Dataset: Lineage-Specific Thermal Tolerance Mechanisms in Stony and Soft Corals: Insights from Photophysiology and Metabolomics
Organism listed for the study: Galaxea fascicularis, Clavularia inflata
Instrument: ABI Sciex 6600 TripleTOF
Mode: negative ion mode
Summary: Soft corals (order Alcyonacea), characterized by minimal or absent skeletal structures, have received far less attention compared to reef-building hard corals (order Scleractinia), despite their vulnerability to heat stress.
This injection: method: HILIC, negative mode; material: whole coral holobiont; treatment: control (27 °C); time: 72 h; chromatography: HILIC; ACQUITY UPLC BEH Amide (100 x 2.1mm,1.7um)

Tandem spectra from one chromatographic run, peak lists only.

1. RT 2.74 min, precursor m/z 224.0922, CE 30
strong (>30%): 44.999

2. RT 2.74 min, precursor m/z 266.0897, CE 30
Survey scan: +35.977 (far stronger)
strong (>30%): 59.015

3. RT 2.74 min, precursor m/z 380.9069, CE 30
strong (>30%): 301.174 318.901
medium (5-30%): 59.012 123.084 137.063 226.144 283.178

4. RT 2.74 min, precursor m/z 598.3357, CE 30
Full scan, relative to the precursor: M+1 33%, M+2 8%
strong (>30%): 327.231 546.341
medium (5-30%): 218.104 229.196 283.243 284.256 328.235 329.237 501.288 548.356
weak (<5%): 236.117 285.245

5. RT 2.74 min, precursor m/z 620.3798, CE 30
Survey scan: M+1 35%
strong (>30%): 327.234 546.336
medium (5-30%): 173.109 201.146 218.100 229.199 283.240

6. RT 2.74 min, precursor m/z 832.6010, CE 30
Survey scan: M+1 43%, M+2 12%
strong (>30%): 814.588 832.603
medium (5-30%): 780.551 782.611
weak (<5%): 347.261 365.268 780.592

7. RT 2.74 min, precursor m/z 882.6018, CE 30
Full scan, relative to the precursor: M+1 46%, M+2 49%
strong (>30%): 814.594 832.582 832.614 882.602
medium (5-30%): 823.516
weak (<5%): 365.281 846.322

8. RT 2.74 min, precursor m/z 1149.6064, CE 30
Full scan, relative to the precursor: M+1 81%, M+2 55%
strong (>30%): 1149.609
weak (<5%): 1145.901

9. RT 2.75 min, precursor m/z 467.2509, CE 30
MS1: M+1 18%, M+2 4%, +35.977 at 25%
strong (>30%): 182.085 406.287 467.249
medium (5-30%): 127.052 130.091 142.972 167.084 199.110 240.171 284.134 284.161 379.267
weak (<5%): 171.076

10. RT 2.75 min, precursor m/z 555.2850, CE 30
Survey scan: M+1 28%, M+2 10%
strong (>30%): 555.286
weak (<5%): 225.009

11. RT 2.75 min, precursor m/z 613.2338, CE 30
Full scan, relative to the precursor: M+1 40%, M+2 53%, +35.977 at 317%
strong (>30%): 356.988 555.281 613.227
medium (5-30%): 374.997 577.253
weak (<5%): 180.924 210.930 253.094 282.951 327.225 375.014 546.356 553.271 555.337 611.263

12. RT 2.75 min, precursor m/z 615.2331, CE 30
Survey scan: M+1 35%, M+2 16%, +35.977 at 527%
strong (>30%): 358.992 555.287
medium (5-30%): 284.941 377.029 555.263 557.291 577.248 579.274
weak (<5%): 132.887 212.928 357.972 377.003 565.367

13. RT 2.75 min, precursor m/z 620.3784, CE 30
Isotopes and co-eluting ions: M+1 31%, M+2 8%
strong (>30%): 283.237 327.236 546.341
medium (5-30%): 59.015 173.122 218.102 236.109 327.255 546.375
weak (<5%): 229.207

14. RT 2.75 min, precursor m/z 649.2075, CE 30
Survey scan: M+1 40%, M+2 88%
strong (>30%): 613.232
medium (5-30%): 356.990

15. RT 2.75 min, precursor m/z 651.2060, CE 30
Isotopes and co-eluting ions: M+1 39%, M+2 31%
strong (>30%): 613.232 615.231
medium (5-30%): 356.986 358.987

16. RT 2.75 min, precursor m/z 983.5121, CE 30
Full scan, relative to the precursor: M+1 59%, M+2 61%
strong (>30%): 983.517
weak (<5%): 358.991 397.147 615.202 615.240 673.357

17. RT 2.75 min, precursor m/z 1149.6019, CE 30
strong (>30%): 1149.613
weak (<5%): 983.519 1131.598 1131.660

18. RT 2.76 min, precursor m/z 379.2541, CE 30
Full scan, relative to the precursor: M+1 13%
strong (>30%): 140.976
medium (5-30%): 59.013

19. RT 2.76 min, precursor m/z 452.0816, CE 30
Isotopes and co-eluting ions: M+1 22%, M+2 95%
strong (>30%): 320.987 452.080
medium (5-30%): 78.959 130.081 134.047 155.115 171.007 219.975 235.975 247.970 253.088 280.999 408.074 408.095
weak (<5%): 155.128 263.960 302.972

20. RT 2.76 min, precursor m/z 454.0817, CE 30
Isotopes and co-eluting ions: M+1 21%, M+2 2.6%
strong (>30%): 187.108 322.982 454.080
medium (5-30%): 84.007 130.089 143.119 143.127 155.118 199.110 209.973 221.977 237.964 249.974 282.979 283.002 304.979 323.004 392.087 410.099
weak (<5%): 130.891

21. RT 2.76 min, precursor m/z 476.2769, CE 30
strong (>30%): 164.069 476.273
medium (5-30%): 78.962 132.883 152.994 171.011 275.136 402.237 440.198 440.220

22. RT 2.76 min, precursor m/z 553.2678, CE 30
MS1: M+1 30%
strong (>30%): 553.265
weak (<5%): 225.009

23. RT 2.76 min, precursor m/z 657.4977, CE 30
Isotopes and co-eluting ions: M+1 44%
strong (>30%): 657.500
weak (<5%): 140.011

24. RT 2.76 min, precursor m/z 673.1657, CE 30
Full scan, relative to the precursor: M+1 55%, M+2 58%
strong (>30%): 561.129 637.155 657.496
medium (5-30%): 535.161 549.200 578.180 593.236 613.231 637.195
weak (<5%): 562.192 593.155 621.431 637.209

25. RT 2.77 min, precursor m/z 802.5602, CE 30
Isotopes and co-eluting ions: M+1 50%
strong (>30%): 752.554 784.555 802.554
medium (5-30%): 365.272
weak (<5%): 303.227 752.508 752.601 784.601

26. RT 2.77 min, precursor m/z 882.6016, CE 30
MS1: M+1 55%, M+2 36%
strong (>30%): 832.604 882.600
medium (5-30%): 802.568 832.579 832.656
weak (<5%): 784.533 784.565 814.590 814.622

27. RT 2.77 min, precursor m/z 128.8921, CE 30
strong (>30%): 128.893

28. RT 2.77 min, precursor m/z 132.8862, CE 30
strong (>30%): 132.886
weak (<5%): 132.031

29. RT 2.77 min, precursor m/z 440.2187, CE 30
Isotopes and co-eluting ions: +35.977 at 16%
strong (>30%): 164.067 186.124 402.208 440.214

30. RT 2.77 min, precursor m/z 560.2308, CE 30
strong (>30%): 283.264 508.319 508.337 522.258 524.250 524.266
medium (5-30%): 508.373 510.333 510.358 522.309
